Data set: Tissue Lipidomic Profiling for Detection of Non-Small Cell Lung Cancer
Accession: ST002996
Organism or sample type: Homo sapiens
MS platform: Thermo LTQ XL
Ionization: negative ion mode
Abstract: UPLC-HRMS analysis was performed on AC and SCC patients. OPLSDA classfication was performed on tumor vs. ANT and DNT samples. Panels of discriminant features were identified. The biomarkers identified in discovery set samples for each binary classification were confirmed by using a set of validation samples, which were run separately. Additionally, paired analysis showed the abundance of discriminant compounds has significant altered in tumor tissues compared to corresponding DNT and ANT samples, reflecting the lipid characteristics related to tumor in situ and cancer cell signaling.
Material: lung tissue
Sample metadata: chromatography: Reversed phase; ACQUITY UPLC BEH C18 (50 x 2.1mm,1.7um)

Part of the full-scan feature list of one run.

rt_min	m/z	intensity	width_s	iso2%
2.88	544.3776	1.1e5	12	-
2.88	327.2906	5.8e4	9	-
2.88	534.3622	5.2e4	13	-
2.89	112.9883	6.2e4	14	-
2.91	559.2169	2.2e5	12	-
2.91	568.1130	1.5e5	5	-
2.91	176.9613	6.5e4	120	-
2.91	627.2044	6.2e4	10	-
2.91	649.2854	6.0e4	8	-
2.91	315.7341	5.3e4	23	-
2.91	187.9074	4.7e4	30	-
2.93	489.2532	7.5e4	9	-
2.95	493.3358	5.3e5	18	-
2.95	1124.9142	1.4e5	13	-
2.95	112.9884	6.1e4	7	-
2.97	104.0240	1.4e5	150	-
2.97	913.5844	1.2e5	18	-
2.97	1192.9008	6.6e4	7	-
2.97	1078.9077	5.0e4	6	-
3.01	197.9625	1.8e5	33	-
3.01	117.0194	7.6e4	6	-
3.01	308.0404	5.0e4	57	-
3.03	923.5064	7.0e4	13	-
3.05	217.8353	5.6e4	122	-
3.05	223.7978	5.4e4	43	-
3.09	121.0394	5.8e5	122	-
3.09	106.0397	2.5e5	161	-
3.09	1029.5931	1.0e5	12	-
3.09	117.0195	9.3e4	70	-
3.09	152.9770	8.2e4	18	-
3.09	431.2479	5.7e4	13	-
3.10	142.0399	3.7e5	177	-
3.10	118.0397	2.2e5	258	-
3.10	154.9726	1.0e5	7	-
3.10	445.2440	1.0e5	8	-
3.10	195.0245	9.7e4	10	-
3.12	978.5964	3.2e5	11	22
3.12	951.5770	2.1e5	11	45
3.12	170.0714	9.5e4	112	-
3.12	216.0773	4.6e4	11	-
3.16	283.2643	3.1e5	13	-
3.16	441.3392	1.5e5	8	-
3.16	187.9411	1.2e5	12	-
3.16	455.1459	8.3e4	8	-
3.16	274.0735	7.4e4	14	-
3.16	250.0733	6.5e4	46	-
3.16	433.3455	6.3e4	13	-
3.16	242.9432	5.7e4	20	-
3.16	356.9514	5.6e4	35	-
3.16	124.0391	5.5e4	130	-
3.16	200.0822	5.1e4	77	-
3.16	238.0729	4.9e4	79	-
3.16	136.0028	4.7e4	26	-
3.18	249.0786	4.6e5	10	-
3.18	340.1299	3.3e5	14	-
3.18	293.1757	2.9e5	44	-
3.18	174.8280	2.6e5	14	-
3.18	231.9313	2.1e5	12	-
3.18	495.3157	2.1e5	12	-
3.18	265.1480	2.0e5	12	-
3.18	839.4881	1.9e5	17	-
3.18	197.8515	1.9e5	12	-
3.18	460.3468	1.5e5	8	-
3.18	373.1413	1.5e5	21	-
3.18	187.0412	1.3e5	19	-
3.18	162.8381	1.3e5	14	-
3.18	189.0411	1.2e5	24	-
3.18	461.1448	1.1e5	6	-
3.18	311.1156	1.1e5	12	-
3.18	311.1689	1.1e5	10	-
3.18	197.8073	1.1e5	7	-
3.18	379.3219	1.0e5	14	-
3.18	135.9699	1.0e5	10	-
3.18	465.3408	9.5e4	9	-
3.18	160.8410	9.1e4	34	-
3.18	367.2645	9.1e4	24	-
3.18	595.4948	8.7e4	12	-
3.18	473.2825	8.5e4	10	-
3.18	199.8490	8.5e4	10	-
3.18	964.6154	7.8e4	10	-
3.18	182.8607	7.6e4	17	-
3.18	383.1897	7.1e4	9	-
3.18	179.8593	6.4e4	15	-
3.18	115.0023	6.3e4	16	-
3.18	309.1741	6.2e4	6	-
3.18	229.0725	5.9e4	9	-
3.18	195.8102	5.3e4	11	-
3.18	304.0552	5.2e4	12	-
3.18	238.0367	4.9e4	39	-
3.18	176.0344	4.8e4	33	-
3.20	278.0929	3.7e5	12	-
3.20	115.9194	3.2e5	11	-
3.20	139.0059	2.6e5	9	-
3.20	108.0190	2.6e5	13	-
3.20	308.9843	2.5e5	12	-
3.20	339.2002	2.4e5	11	-
3.20	146.9648	2.4e5	89	-
3.20	262.7688	2.2e5	23	-
3.20	189.0569	1.6e5	7	-
3.20	325.1846	1.6e5	13	-
3.20	624.4253	1.6e5	14	-
3.20	522.3226	1.4e5	6	-
3.20	195.8546	1.3e5	14	-
3.20	265.0736	1.3e5	12	-
3.20	174.8601	1.2e5	16	-
3.20	278.0394	1.2e5	23	-
3.20	248.0824	1.1e5	10	-
3.20	178.8581	1.1e5	14	-
3.20	176.8253	1.0e5	12	-
3.20	458.1456	9.5e4	5	-
3.20	507.3520	9.5e4	10	-
3.20	289.0727	9.0e4	16	-
3.20	116.9272	8.4e4	14	-
3.20	533.3871	7.7e4	5	-
3.20	176.8581	7.2e4	13	-
3.20	213.0775	6.9e4	26	-
3.20	281.1050	6.8e4	9	-
3.20	271.0743	6.8e4	19	-
3.20	116.9195	6.4e4	6	-
3.20	265.0547	6.4e4	16	-
3.20	211.0255	6.2e4	119	-
3.20	187.0505	6.0e4	42	-
3.20	150.0185	5.9e4	57	-
3.20	266.7644	5.8e4	24	-
3.20	151.0138	5.4e4	27	-
3.20	269.2123	5.2e4	38	-
3.20	138.0297	5.2e4	29	-
3.20	331.0663	5.2e4	51	-
3.20	463.1468	5.2e4	6	-
3.20	166.0137	5.0e4	55	-
3.20	194.0716	4.7e4	37	-
3.22	158.9745	5.0e5	11	-
3.22	650.4412	3.7e5	13	-
3.22	505.3328	3.5e5	11	-
3.22	301.0850	2.7e5	12	-
3.22	180.8587	1.8e5	12	-
3.22	147.0303	1.6e5	21	-
3.22	573.3202	1.2e5	10	-
3.22	177.8591	1.1e5	14	-
3.22	209.8493	1.1e5	6	-
3.22	300.0887	8.6e4	12	-
3.22	275.0692	7.8e4	14	-
3.22	358.9520	7.2e4	20	-
3.22	196.8419	7.0e4	11	-
3.22	295.0832	6.1e4	9	-
3.22	226.0729	6.0e4	26	-
3.22	355.9526	5.8e4	13	-
3.22	159.9747	5.7e4	9	-
3.22	100.9322	5.6e4	9	-
3.22	290.0397	5.3e4	23	-
3.22	192.0406	5.1e4	45	-
3.22	262.0734	4.9e4	36	-
3.22	310.1319	4.7e4	7	-
3.23	815.4879	2.9e5	14	-
3.23	260.7719	1.6e5	17	-
3.23	134.8934	1.5e5	17	-
3.23	406.1091	1.1e5	82	-
3.23	212.8491	1.0e5	14	-
3.23	208.8480	6.1e4	12	-
3.23	182.8557	6.0e4	13	-
3.23	190.0250	6.0e4	92	-
3.23	187.0141	6.0e4	36	-
3.23	191.0353	5.9e4	148	-
3.23	206.8501	5.8e4	19	-
3.23	266.0396	5.0e4	27	-
3.23	217.0725	4.7e4	9	-
3.25	264.7666	1.1e5	19	-
3.25	123.0075	8.4e4	195	-
3.25	516.3730	7.6e4	11	-
3.25	236.1050	6.0e4	30	-
3.25	179.0453	5.4e4	39	-
3.25	226.0618	5.2e4	18	-
3.25	259.0450	4.6e4	51	-
3.25	120.0271	4.6e4	35	-
3.27	210.8482	7.5e4	18	-
3.27	292.0552	6.9e4	23	-
3.27	594.3782	5.8e4	15	-
3.27	366.9402	5.5e4	62	-
3.27	818.5560	4.7e4	15	-
3.31	677.4342	1.2e5	9	-
3.31	108.0271	4.8e4	77	-
3.32	698.9117	2.0e5	98	-
3.32	459.3271	9.1e4	13	-
3.32	700.9088	7.2e4	23	-
3.32	343.1141	5.4e4	11	-
3.32	175.0141	4.6e4	32	-
3.34	536.3725	4.2e5	12	-
3.34	676.4567	3.2e5	9	-
3.34	562.3882	2.8e5	12	-
3.34	593.4068	1.5e5	9	-
3.34	1174.9108	8.3e4	6	-
3.36	247.8097	7.9e4	12	-
3.38	548.3783	3.1e5	14	-
3.38	205.9181	5.6e4	100	-
3.40	933.4916	9.3e4	10	-
3.40	491.3415	6.2e4	8	-
3.40	724.9109	5.5e4	57	-
3.42	318.7374	2.9e5	132	-
3.42	860.5664	8.4e4	9	-
3.42	113.0230	5.7e4	189	-
3.42	149.0233	5.6e4	159	-
3.45	738.4931	1.1e5	7	-
3.45	142.0498	5.7e4	137	-
3.47	588.4043	1.0e5	10	-
3.47	765.4721	5.7e4	14	-
3.47	158.0812	4.6e4	33	-
3.49	767.4879	2.2e5	37	19
3.49	517.2663	5.3e4	10	-
3.49	122.0428	5.1e4	97	-
3.51	691.5043	2.6e5	9	-
3.51	456.1053	2.3e5	68	-
3.51	250.0444	6.6e4	77	-
3.51	634.4459	5.2e4	6	-
3.53	791.4878	4.0e5	23	-
3.55	112.9882	6.2e4	12	-
3.57	909.4908	5.0e4	8	-
3.57	177.0185	4.6e4	14	-
3.59	694.4677	2.1e5	8	-
3.59	519.3821	6.0e4	7	-
3.59	500.3782	5.8e4	13	-
3.61	134.0348	4.0e5	60	-
3.61	816.4813	5.8e4	6	-
3.61	1139.6710	5.5e4	12	-
3.63	717.5199	3.2e5	12	-
3.63	156.0556	2.2e5	259	-
3.63	266.0395	5.3e4	23	-
3.65	142.0399	3.7e5	84	-
3.65	610.4462	3.3e5	11	-
3.65	638.4403	1.4e5	13	-
3.65	147.0553	1.3e5	161	-
3.65	664.4572	1.1e5	11	-
3.65	112.9883	7.2e4	18	-
3.65	901.5461	5.6e4	16	-
3.65	741.4719	5.2e4	21	-
3.65	389.1196	5.0e4	25	-
3.65	552.3731	4.9e4	8	-
3.67	107.0237	5.0e5	125	-
3.67	549.2199	7.4e4	14	-
3.67	183.0038	4.8e4	14	-
3.69	608.3942	3.5e5	15	-
3.69	158.0713	9.4e4	121	-
3.69	343.1137	4.6e4	19	-
3.71	546.3932	3.4e5	12	-
3.71	504.3733	9.7e4	11	-
3.71	1159.6208	8.8e4	13	-
3.71	818.5523	7.1e4	12	-
3.71	383.3170	6.1e4	12	-
3.71	925.5218	5.7e4	15	-
3.73	520.3774	2.0e5	12	-
3.73	885.4905	1.0e5	12	-
3.73	250.1448	5.6e4	27	-
3.75	1165.6870	8.9e4	7	-
3.75	112.9885	6.2e4	6	-
3.75	131.0701	5.6e4	88	-
3.75	313.2388	4.6e4	13	-
3.77	109.0394	3.8e5	133	-
3.77	637.4335	1.1e5	8	-
3.77	1160.6239	7.4e4	11	-
3.77	662.4775	6.1e4	12	-
3.77	582.4747	5.7e4	14	-
3.77	754.5041	5.1e4	11	-
3.79	556.4592	1.1e5	9	-
3.79	367.3583	8.9e4	9	-
3.79	173.0811	7.8e4	196	-
3.79	125.0231	5.4e4	70	-
3.79	886.4946	5.2e4	12	-
3.79	232.0623	5.0e4	39	-
3.80	548.4088	1.1e5	13	-
3.80	742.5477	5.3e4	35	-
3.82	196.9836	1.0e5	258	-
3.82	522.3932	8.6e4	13	-
3.82	100.9322	4.6e4	41	-
3.84	550.3885	1.2e5	11	-
3.84	1123.6767	1.2e5	11	-
3.84	717.4723	7.6e4	13	-
3.86	355.3220	3.0e5	11	-
3.86	571.4028	1.6e5	9	-
3.86	929.5208	1.1e5	8	-
3.86	545.3867	4.8e4	5	-
3.88	820.5709	1.2e5	8	-
3.88	745.4909	5.8e4	27	-
3.90	923.5071	9.8e4	12	-
3.92	120.0554	2.0e5	162	-
3.92	1049.0127	1.6e5	11	-
3.92	1149.6922	1.1e5	9	-
3.92	206.8500	4.7e4	19	-
3.94	469.0214	5.8e5	81	-
3.94	174.8282	1.2e5	39	-
3.94	532.1776	8.3e4	70	-
3.94	805.5039	7.7e4	7	-
3.94	442.1206	6.8e4	85	-
3.94	861.4906	4.9e4	9	-
3.94	493.3723	4.7e4	7	-
3.96	134.0347	3.9e5	68	-
3.96	720.4829	1.7e5	23	-
3.96	764.5090	7.8e4	8	-
3.96	112.9801	6.3e4	16	-
3.96	209.8492	5.1e4	21	-
3.96	935.5065	4.8e4	7	-
3.98	743.4878	3.2e5	19	-
3.98	705.5197	1.6e5	9	-
4.00	405.1082	3.7e5	106	-
4.00	470.0248	9.5e4	83	-
4.00	879.5044	8.2e4	22	-
4.00	407.3530	5.1e4	5	-
4.00	297.2435	4.6e4	39	-
4.02	655.4223	1.4e5	7	-
4.02	829.4884	1.1e5	12	-
4.02	776.4997	7.0e4	9	-
4.02	721.4865	6.6e4	28	-
4.02	139.0501	5.5e4	94	-
4.02	708.4832	5.5e4	9	-
4.04	790.5250	6.9e4	13	-
4.04	223.7978	5.3e4	46	-
4.06	360.7149	5.5e4	26	-
4.06	240.9266	4.9e4	53	-
4.06	131.0602	4.9e4	7	-
4.06	803.4721	4.7e4	8	-
4.08	911.4623	1.3e5	13	-
4.08	779.4723	1.0e5	13	-
4.08	873.5498	9.0e4	13	-
4.08	219.0410	7.6e4	86	-
4.08	488.3781	6.8e4	9	-
4.10	805.4870	1.9e5	20	-
4.10	135.0552	1.2e5	191	-
4.10	236.0285	9.6e4	128	-
4.10	501.0921	9.0e4	74	-
4.12	678.4724	5.5e5	12	-
4.12	905.5195	4.9e5	12	-
4.12	532.9257	1.2e5	199	-
4.12	1111.6198	7.5e4	12	-
4.12	837.4901	5.0e4	12	-
4.14	130.0398	4.4e5	259	-
4.14	731.5352	1.6e5	9	-
4.14	624.4618	1.6e5	12	-
4.14	192.0306	5.6e4	37	-
4.16	121.0394	5.6e5	55	-
4.16	133.0395	2.8e5	263	-
4.16	216.0409	5.4e4	46	-
4.16	271.1036	5.2e4	15	-
4.16	117.0445	4.8e4	57	-
4.17	763.5614	2.9e5	15	15
4.17	215.8372	1.1e5	136	-
4.17	938.5933	5.3e4	5	-
4.17	191.0565	5.0e4	40	-
4.19	136.0504	2.0e5	195	-
4.19	922.5615	1.1e5	9	-
4.19	758.5010	5.3e4	30	-
4.21	781.5041	4.7e4	9	-
4.23	735.5301	1.4e5	8	-
4.23	457.1069	5.4e4	84	-
4.23	177.0400	4.9e4	54	-
4.25	903.4644	4.8e5	11	-
4.25	380.0863	7.5e4	90	-
4.25	734.4989	5.2e4	9	-
4.27	822.9394	1.2e5	13	-
4.27	738.5086	6.8e4	10	-
4.29	590.4196	9.2e4	13	-
4.29	221.0575	5.1e4	17	-
4.31	1137.6927	6.9e4	7	-
4.31	112.9885	6.5e4	15	-
4.31	833.5112	6.1e4	33	-
4.31	187.0141	4.8e4	29	-
4.33	761.5461	2.2e5	10	-
4.33	794.5555	1.7e5	9	-
4.33	822.4383	1.5e5	9	-
4.33	784.4918	7.1e4	14	-
4.33	219.0670	6.0e4	10	-
4.35	746.4988	5.3e5	21	-
4.35	564.4038	4.5e5	14	-
4.35	734.4753	3.2e5	9	-
4.35	202.0251	4.8e4	23	-
4.37	766.5247	4.7e5	13	12
4.37	395.3530	1.4e5	10	-
4.37	146.0712	5.3e4	81	-
4.39	855.5038	5.7e5	28	-
4.39	1161.6363	1.8e5	9	33
4.39	887.5058	1.0e5	10	-
4.39	168.0422	5.1e4	30	-
4.39	200.0822	4.8e4	23	-
4.39	187.0505	4.6e4	44	-
4.41	369.3375	3.9e5	13	-
4.41	729.8989	5.5e4	13	-
4.43	729.3967	1.4e5	8	-
4.43	123.0551	6.3e4	101	-
4.43	179.0453	4.8e4	17	-
4.43	166.0136	4.7e4	8	-
4.45	834.5099	5.3e4	8	-
4.47	717.4720	8.7e4	22	-
4.47	780.4831	7.9e4	15	-
4.49	728.8952	1.3e5	13	-
4.49	117.0194	8.0e4	7	-
4.49	757.5027	7.0e4	26	-
4.49	1123.5513	5.5e4	8	-
4.49	275.0400	4.8e4	12	-
4.51	132.0555	2.1e5	163	-
4.51	426.1256	1.4e5	44	-
4.51	736.5262	7.8e4	17	-
4.51	924.5786	7.2e4	9	-
4.51	150.0662	5.9e4	69	-
